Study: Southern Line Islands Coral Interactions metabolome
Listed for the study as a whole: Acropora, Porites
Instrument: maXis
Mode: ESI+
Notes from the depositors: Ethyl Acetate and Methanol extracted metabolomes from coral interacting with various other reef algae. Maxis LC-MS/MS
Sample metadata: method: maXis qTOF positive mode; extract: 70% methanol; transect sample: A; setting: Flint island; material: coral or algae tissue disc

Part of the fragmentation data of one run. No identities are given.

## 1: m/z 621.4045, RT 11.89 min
strong (>30%): 216.925 226.950 526.358 619.363 619.396 619.476
medium (5-30%): 130.164 181.105 225.104 270.320 276.246 335.215 340.362 359.113 419.197 419.281 520.568 522.561 522.607 557.407 618.411 618.483

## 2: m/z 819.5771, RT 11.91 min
strong (>30%): 158.964 181.132 242.935 429.237 522.596 523.596 816.615 817.577
medium (5-30%): 194.107 226.947 227.966 325.082 351.221 454.489 498.911 536.581 567.855 591.150 636.510 706.515 785.163 815.628

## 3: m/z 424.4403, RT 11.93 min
strong (>30%): 123.041 134.161 137.058 153.135 157.089 165.091 229.232 255.123 263.136 279.158 295.144 296.327 303.154 315.193 329.316 335.215 365.170 377.241 393.195 407.238 422.238 422.448

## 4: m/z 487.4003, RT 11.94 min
strong (>30%): 123.118 158.966 160.964 177.091 194.093 197.038 199.193 205.081 217.055 249.188 264.093 285.139 319.230 335.190 399.327 403.363 427.129 427.243 432.377 443.280 485.278 485.397

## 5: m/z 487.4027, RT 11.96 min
strong (>30%): 485.398 487.406
medium (5-30%): 158.967 165.092 197.116 207.173 216.922 217.122 226.950 261.151 277.139 280.083 286.171 287.118 287.145 305.136 351.251 402.144 402.200 427.320 432.281 485.344

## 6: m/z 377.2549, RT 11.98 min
strong (>30%): 105.069 165.090 172.993 176.051 181.088 185.093 207.103 249.209 281.887 317.216 319.197 375.204 375.246
medium (5-30%): 166.074 187.102 191.063 209.082 277.139 289.260 331.264 375.169 375.380

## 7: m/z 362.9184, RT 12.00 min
strong (>30%): 158.965 226.951 361.202 361.231 361.269
medium (5-30%): 90.977 159.964 179.146 193.081 194.056 205.079 207.128 237.111 275.211 303.147 305.205 347.208 352.761 360.161 360.257 361.144 361.351

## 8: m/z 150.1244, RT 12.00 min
strong (>30%): 76.007 106.067 107.065 108.064 118.060 119.062 120.078 121.080 132.061 133.073 134.097 135.100 136.108
medium (5-30%): 136.160

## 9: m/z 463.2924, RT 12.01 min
strong (>30%): 463.297
medium (5-30%): 123.084 150.171 157.135 165.085 207.097 237.108 261.141 263.122 292.120 324.280 345.080 351.219 363.274 401.299 443.349 460.358 460.459 461.239 461.280 461.325 461.356

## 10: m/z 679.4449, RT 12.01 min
strong (>30%): 137.092 178.090 226.951 235.828 275.101 286.157 294.134 337.126 347.181 355.065 355.109 369.199 385.219 386.942 401.014 502.989 551.324 571.433 607.396 608.397 677.440 677.499

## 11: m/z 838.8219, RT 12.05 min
strong (>30%): 226.951 362.923 430.914
medium (5-30%): 240.956 254.024 287.085 290.094 294.937 298.975 366.906 420.891 431.029 432.926 498.900 511.149 511.289 522.591 523.611 524.615 566.886 589.433 836.649

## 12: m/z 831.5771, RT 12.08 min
strong (>30%): 522.599
medium (5-30%): 121.101 270.991 294.939 402.244 404.174 405.252 414.151 420.897 425.214 430.909 430.941 474.923 481.137 491.240 502.786 523.600 524.571 602.483 828.417 829.660 829.745

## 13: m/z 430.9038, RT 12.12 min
strong (>30%): 158.963 373.155 429.315
medium (5-30%): 90.983 101.058 112.848 172.122 179.063 185.016 199.101 226.950 249.098 311.296 313.172 328.223 345.279 361.282 373.855 374.329 386.245 429.244 429.352

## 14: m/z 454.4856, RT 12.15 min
strong (>30%): 452.480
medium (5-30%): 103.951 123.117 165.054 167.078 181.080 226.954 228.230 230.927 232.921 233.152 240.266 254.285 256.259 258.282 258.317 259.034 295.182 299.307 322.240 399.242 436.484

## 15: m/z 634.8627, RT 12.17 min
strong (>30%): 226.951
medium (5-30%): 158.964 227.956 321.159 362.927 363.223 366.902 503.387 514.410 516.828 518.409 565.329
weak (<5%): 211.092 233.019 239.024 253.101 347.280 348.186 430.912 465.169 522.587 522.618

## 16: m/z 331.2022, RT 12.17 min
strong (>30%): 122.037 123.082 143.073 162.094 165.052 171.105 172.972 175.072 202.146 214.163 217.191 224.127 239.077 261.089 267.258 298.135 305.211 305.249 312.233 314.174 329.152 329.205

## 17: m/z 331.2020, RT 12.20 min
strong (>30%): 119.087 197.071 202.116 211.133 219.129 230.154 231.142 257.139 263.161 272.086 273.147 273.174 287.233 329.194

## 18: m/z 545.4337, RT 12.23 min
strong (>30%): 90.980 153.052 158.962 193.079 197.124 217.054 277.138 277.189 279.184 317.171 320.290 330.172 365.283 450.292 485.447 542.818 543.334 543.414 543.431 543.448 543.497 543.545

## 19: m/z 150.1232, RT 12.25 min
strong (>30%): 103.055 107.075 119.066 120.079 121.083 132.080 133.075 134.077 134.093 134.124 135.085 135.104 136.108
medium (5-30%): 118.060

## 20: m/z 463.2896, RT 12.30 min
strong (>30%): 123.038 158.964 165.088 176.064 185.125 191.062 191.104 222.132 291.016 293.131 372.257 373.260 389.254 401.265 403.239 403.323 443.351 460.312 460.444 461.276 461.318 461.361

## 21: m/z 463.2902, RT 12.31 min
strong (>30%): 172.134 175.949 195.103 195.979 199.092 207.005 209.075 235.126 247.091 263.159 319.167 325.222 327.171 335.223 347.264 348.117 460.359 461.237 461.276 461.326 461.356 461.389

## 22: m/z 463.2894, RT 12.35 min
strong (>30%): 107.047 125.108 134.096 154.096 223.091 249.145 254.149 261.069 273.205 292.235 294.885 307.143 307.231 317.123 321.201 349.200 401.300 403.230 403.280 456.341 460.347 461.283

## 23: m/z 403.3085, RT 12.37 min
strong (>30%): 114.091 175.154 180.987 200.867 216.128 219.108 219.170 237.148 243.293 247.145 256.118 276.169 317.230 319.179 333.213 335.167 344.224 345.284 358.271 359.157 401.259 401.304

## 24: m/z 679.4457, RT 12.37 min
strong (>30%): 679.455
medium (5-30%): 200.954 259.281 264.267 271.167 309.167 317.163 319.112 337.130 341.967 349.138 359.025 411.118 457.334 480.490 482.272 496.307 532.350 549.431 551.320 607.390 663.454

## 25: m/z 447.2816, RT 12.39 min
strong (>30%): 106.971 158.971 171.119 180.990 205.153 208.048 233.102 235.141 279.117 319.113 321.236 346.233 373.216 385.233 385.271 391.236 399.232 445.242 445.290 445.329 445.351 445.361

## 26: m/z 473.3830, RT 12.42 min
strong (>30%): 104.998 116.053 153.093 161.156 172.116 200.947 286.051 289.164 292.072 317.250 373.231 417.335 471.008 471.377 473.384
medium (5-30%): 109.102 128.143 161.035 193.047 317.204 429.377 445.161

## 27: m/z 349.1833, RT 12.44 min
strong (>30%): 110.106 119.085 121.101 179.067 179.109 189.054 191.099 193.085 211.096 224.873 235.136 237.149 286.181 291.152 347.178 349.188
medium (5-30%): 108.052 191.060 235.093 263.126 333.166 347.255

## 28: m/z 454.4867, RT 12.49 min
strong (>30%): 113.019 116.050 121.059 123.121 136.053 150.070 166.055 184.979 237.117 319.139 339.190 393.236 396.258 407.300 409.231 421.672 436.490 451.778 454.493
medium (5-30%): 227.264 230.252 253.100

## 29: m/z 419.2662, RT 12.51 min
strong (>30%): 158.964 208.234 401.312 417.257 417.295 419.272
medium (5-30%): 185.112 200.078 253.117 274.244 295.211 299.205 301.179 305.215 322.216 333.151 346.213 349.175 359.268 373.207 401.224 402.309

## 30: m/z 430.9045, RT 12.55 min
strong (>30%): 158.965 226.955 387.236
medium (5-30%): 93.856 120.012 122.101 137.058 159.965 161.024 186.094 211.075 228.954 295.016 305.124 310.281 319.137 330.168 332.813 360.037 365.172 397.221 429.323
